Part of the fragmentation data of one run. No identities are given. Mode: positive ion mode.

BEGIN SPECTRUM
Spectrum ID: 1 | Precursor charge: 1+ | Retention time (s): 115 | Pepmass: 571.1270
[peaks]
134.144,2.8
365.085,19.8
407.094,5.2
455.424,2.9
471.338,2.7
485.969,3.0
553.114,19.9
571.127,100.0
END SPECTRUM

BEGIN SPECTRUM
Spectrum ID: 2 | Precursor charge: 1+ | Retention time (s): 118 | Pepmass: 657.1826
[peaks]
76.003,2.9
185.042,23.4
217.047,45.1
286.066,3.6
301.073,60.0
379.100,100.0
590.342,3.2
599.713,3.1
END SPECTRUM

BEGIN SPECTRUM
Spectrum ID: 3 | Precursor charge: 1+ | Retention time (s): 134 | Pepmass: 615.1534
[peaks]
113.050,3.3
132.927,3.2
133.144,4.2
177.871,3.2
208.754,3.8
239.900,3.0
275.867,3.7
409.110,21.2
418.813,3.9
429.257,3.8
597.142,17.0
615.154,100.0
END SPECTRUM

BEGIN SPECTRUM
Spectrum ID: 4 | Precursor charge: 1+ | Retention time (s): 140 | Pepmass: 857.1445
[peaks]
79.998,3.6
121.001,3.4
133.057,3.6
178.833,3.7
239.137,3.4
242.752,3.9
367.013,5.8
385.023,66.9
403.033,100.0
409.022,21.2
415.031,15.8
418.453,3.8
421.036,4.9
427.035,21.9
445.045,6.2
469.044,4.6
485.165,4.8
691.092,8.4
811.137,18.6
END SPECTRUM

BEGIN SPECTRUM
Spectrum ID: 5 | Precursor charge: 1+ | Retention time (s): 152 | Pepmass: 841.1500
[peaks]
79.930,2.9
130.893,3.0
175.899,3.1
188.792,2.9
255.016,5.0
351.017,6.2
363.110,2.8
369.029,69.0
375.014,3.4
381.028,4.5
387.039,100.0
393.028,27.3
399.039,10.6
405.051,3.1
411.039,18.5
415.146,3.2
453.049,4.0
471.065,3.6
614.678,3.4
657.092,4.3
675.102,6.0
693.114,12.2
795.142,20.2
END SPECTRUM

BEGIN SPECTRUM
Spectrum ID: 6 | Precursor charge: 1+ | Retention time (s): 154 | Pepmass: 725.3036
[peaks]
152.070,18.5
166.086,10.4
172.039,13.3
182.081,20.9
194.081,85.5
200.091,2.3
204.065,86.7
212.092,100.0
241.999,2.1
263.704,2.8
283.106,3.4
301.118,11.0
315.133,4.7
319.129,5.1
325.119,12.3
333.145,7.6
357.144,10.1
703.139,2.6
END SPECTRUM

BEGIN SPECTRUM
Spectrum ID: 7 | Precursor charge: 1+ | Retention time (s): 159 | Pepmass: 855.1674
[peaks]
81.967,4.7
84.079,4.7
90.073,4.7
142.082,5.4
220.170,5.5
339.821,5.5
351.017,7.8
369.029,100.0
370.324,6.8
387.039,79.4
393.027,29.0
399.039,23.7
411.039,11.0
453.048,6.8
471.061,8.7
671.110,6.6
689.118,8.5
707.127,12.4
809.157,22.8
END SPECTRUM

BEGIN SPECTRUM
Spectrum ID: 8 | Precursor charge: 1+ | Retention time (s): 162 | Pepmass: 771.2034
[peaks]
145.028,24.0
177.055,100.0
182.081,2.4
194.081,8.2
212.093,2.9
271.060,2.2
283.059,19.7
309.076,2.8
313.070,29.5
321.096,7.3
323.090,2.9
337.070,15.8
339.108,2.1
349.070,2.2
367.082,5.2
371.125,6.3
373.139,2.6
379.081,5.0
397.092,5.0
415.103,6.0
433.113,8.2
END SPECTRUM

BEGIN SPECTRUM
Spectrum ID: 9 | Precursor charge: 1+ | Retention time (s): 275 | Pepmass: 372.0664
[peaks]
98.984,100.0
174.992,33.9
251.000,14.1
327.007,2.3
END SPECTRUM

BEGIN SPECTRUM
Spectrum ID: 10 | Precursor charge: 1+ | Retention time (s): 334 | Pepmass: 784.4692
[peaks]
79.054,2.4
81.070,4.0
86.096,13.4
95.086,2.9
111.044,4.7
125.000,7.5
137.060,29.6
149.097,2.1
175.112,3.1
184.073,100.0
185.077,4.6
203.180,4.0
231.175,7.5
249.184,6.8
277.180,28.3
295.190,10.7
320.223,3.6
611.431,22.8
643.458,17.3
END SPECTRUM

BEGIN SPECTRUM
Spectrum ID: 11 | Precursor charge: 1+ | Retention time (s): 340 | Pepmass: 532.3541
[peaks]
167.070,2.1
195.065,3.5
213.076,18.1
263.047,21.7
319.109,43.2
375.172,100.0
431.234,40.3
487.297,26.1
532.355,20.8
END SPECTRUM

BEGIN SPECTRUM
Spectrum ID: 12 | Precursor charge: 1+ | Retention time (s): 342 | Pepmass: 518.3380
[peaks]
149.095,2.1
167.070,2.1
169.049,2.2
177.091,6.4
195.065,3.7
197.082,3.7
205.086,2.2
213.075,2.3
223.096,6.9
237.112,8.1
241.071,6.7
263.046,17.5
279.157,4.1
283.117,8.7
319.109,39.5
375.172,100.0
431.234,42.1
487.297,29.5
518.338,9.4
END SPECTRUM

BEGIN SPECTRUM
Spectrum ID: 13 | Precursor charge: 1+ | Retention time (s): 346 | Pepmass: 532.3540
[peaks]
85.028,4.0
139.075,4.4
145.050,3.3
149.060,8.1
167.070,6.4
185.081,4.4
195.065,10.1
213.076,56.4
263.047,21.7
269.138,13.8
319.109,38.4
375.172,100.0
431.235,46.6
487.297,30.5
532.354,26.1
END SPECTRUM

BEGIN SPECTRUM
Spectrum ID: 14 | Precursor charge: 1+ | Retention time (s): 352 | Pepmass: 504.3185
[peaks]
88.883,2.5
122.880,2.3
164.109,2.7
263.047,19.9
319.108,36.4
375.172,100.0
431.234,43.5
487.299,28.2
500.608,2.9
END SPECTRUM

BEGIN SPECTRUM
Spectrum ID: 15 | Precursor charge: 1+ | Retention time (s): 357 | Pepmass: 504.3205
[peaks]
263.046,21.2
319.110,40.3
361.195,2.1
375.172,100.0
431.234,37.0
487.298,24.5
END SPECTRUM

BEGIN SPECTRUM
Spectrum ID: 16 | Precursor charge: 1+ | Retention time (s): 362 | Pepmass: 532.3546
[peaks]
75.053,3.1
93.939,3.3
107.947,2.7
259.190,5.4
263.046,19.4
294.912,3.3
313.274,6.4
319.109,39.8
319.144,6.9
375.172,100.0
375.210,21.5
431.228,33.6
487.297,19.3
497.420,5.6
532.356,25.4
END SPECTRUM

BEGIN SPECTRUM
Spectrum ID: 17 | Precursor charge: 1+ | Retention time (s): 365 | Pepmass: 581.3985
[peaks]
83.086,43.1
150.988,3.4
171.081,13.6
175.127,3.9
187.112,6.6
189.128,6.3
201.127,14.6
202.135,6.3
211.073,3.9
213.127,22.6
227.144,5.9
229.123,8.6
229.159,4.7
239.144,3.8
241.158,30.1
241.181,3.5
255.137,25.0
257.155,4.1
271.206,6.0
283.205,21.5
284.213,4.9
297.185,14.5
299.200,20.9
469.276,4.9
511.321,100.0
539.350,4.7
581.400,60.0
END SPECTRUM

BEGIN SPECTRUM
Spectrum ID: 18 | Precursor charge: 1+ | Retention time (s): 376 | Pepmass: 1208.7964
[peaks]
153.198,5.5
159.080,7.2
201.091,69.0
219.174,19.4
257.154,100.0
259.169,21.5
305.828,6.1
430.445,5.1
617.600,5.2
END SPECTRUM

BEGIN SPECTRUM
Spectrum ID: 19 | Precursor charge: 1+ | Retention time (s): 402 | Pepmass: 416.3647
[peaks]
122.072,2.7
123.081,2.8
150.068,23.8
151.075,100.0
152.083,9.7
164.083,5.0
177.091,4.5
191.107,29.2
205.122,2.4
416.365,86.1
END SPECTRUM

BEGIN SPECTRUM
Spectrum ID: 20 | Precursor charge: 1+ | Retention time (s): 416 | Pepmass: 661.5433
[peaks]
81.070,3.5
95.086,9.1
97.101,2.1
109.101,3.8
123.080,3.6
135.081,2.9
164.864,2.2
177.128,3.1
179.143,40.5
205.159,3.4
303.267,3.0
303.909,2.3
313.274,15.5
331.263,100.0
405.300,5.0
516.625,2.4
523.102,2.8
661.539,58.5
END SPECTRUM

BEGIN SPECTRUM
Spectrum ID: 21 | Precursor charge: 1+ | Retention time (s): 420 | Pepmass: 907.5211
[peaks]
83.895,2.4
195.024,2.6
266.322,2.9
468.171,3.0
495.168,10.0
496.171,15.3
541.209,11.9
553.209,5.5
569.203,100.0
597.201,21.4
628.220,27.9
629.223,49.5
779.964,2.9
END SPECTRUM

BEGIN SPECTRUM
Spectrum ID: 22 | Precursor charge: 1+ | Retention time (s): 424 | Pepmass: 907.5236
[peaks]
146.812,4.1
361.361,4.1
390.426,5.3
495.166,16.9
496.168,16.8
541.207,7.8
546.493,5.9
569.203,100.0
597.198,24.0
628.216,21.9
629.222,66.7
651.850,4.1
END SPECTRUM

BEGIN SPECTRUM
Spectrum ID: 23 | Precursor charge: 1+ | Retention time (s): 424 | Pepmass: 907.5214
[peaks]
85.001,3.5
94.009,3.7
176.808,4.9
495.166,15.6
496.169,18.0
541.203,5.9
553.219,4.8
569.203,100.0
591.117,4.2
597.198,24.0
628.212,37.8
629.224,61.5
END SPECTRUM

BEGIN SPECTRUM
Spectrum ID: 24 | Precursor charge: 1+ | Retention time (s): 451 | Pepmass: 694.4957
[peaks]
121.082,2.1
206.991,2.3
245.972,2.1
259.972,2.6
278.998,2.1
316.147,2.4
327.078,14.8
367.935,2.7
383.141,33.6
439.203,58.0
495.266,100.0
551.328,44.2
607.392,48.2
663.452,32.9
END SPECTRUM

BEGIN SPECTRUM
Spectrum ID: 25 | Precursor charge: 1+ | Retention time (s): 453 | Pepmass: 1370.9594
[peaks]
89.978,3.0
193.090,3.5
203.872,3.4
383.143,15.5
439.203,44.7
440.204,18.5
495.266,100.0
496.269,39.8
512.969,3.3
524.156,3.7
527.528,3.3
551.330,40.3
552.333,34.5
607.391,44.1
608.396,34.5
663.452,48.5
664.458,56.7
1044.223,4.2
1258.546,4.1
END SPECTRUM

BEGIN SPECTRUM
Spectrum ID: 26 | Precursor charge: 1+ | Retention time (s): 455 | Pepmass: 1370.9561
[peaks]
103.045,4.1
196.841,4.2
209.186,4.8
211.028,4.3
228.162,4.5
383.142,8.8
429.797,6.1
439.203,33.4
464.746,5.5
495.267,100.0
551.329,60.9
607.390,49.8
656.754,5.9
663.455,74.8
845.954,5.2
918.070,5.5
1043.922,5.9
1089.504,5.3
END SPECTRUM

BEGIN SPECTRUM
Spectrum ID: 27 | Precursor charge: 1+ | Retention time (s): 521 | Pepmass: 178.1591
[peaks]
75.982,0.7
75.987,0.7
88.022,4.6
91.054,5.5
99.119,0.6
113.963,0.9
119.049,15.6
121.088,1.8
131.974,6.0
178.159,100.0
END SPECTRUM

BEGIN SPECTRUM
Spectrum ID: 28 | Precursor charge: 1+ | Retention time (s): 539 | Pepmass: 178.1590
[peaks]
76.977,0.9
88.022,6.5
91.054,2.2
119.049,11.0
131.974,4.0
148.862,0.9
178.159,100.0
END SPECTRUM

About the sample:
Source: Cucumis melo
MS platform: Q Exactive
Material: leaf 1
Treatment: Pseudomonas 3610
Data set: bacterized plants
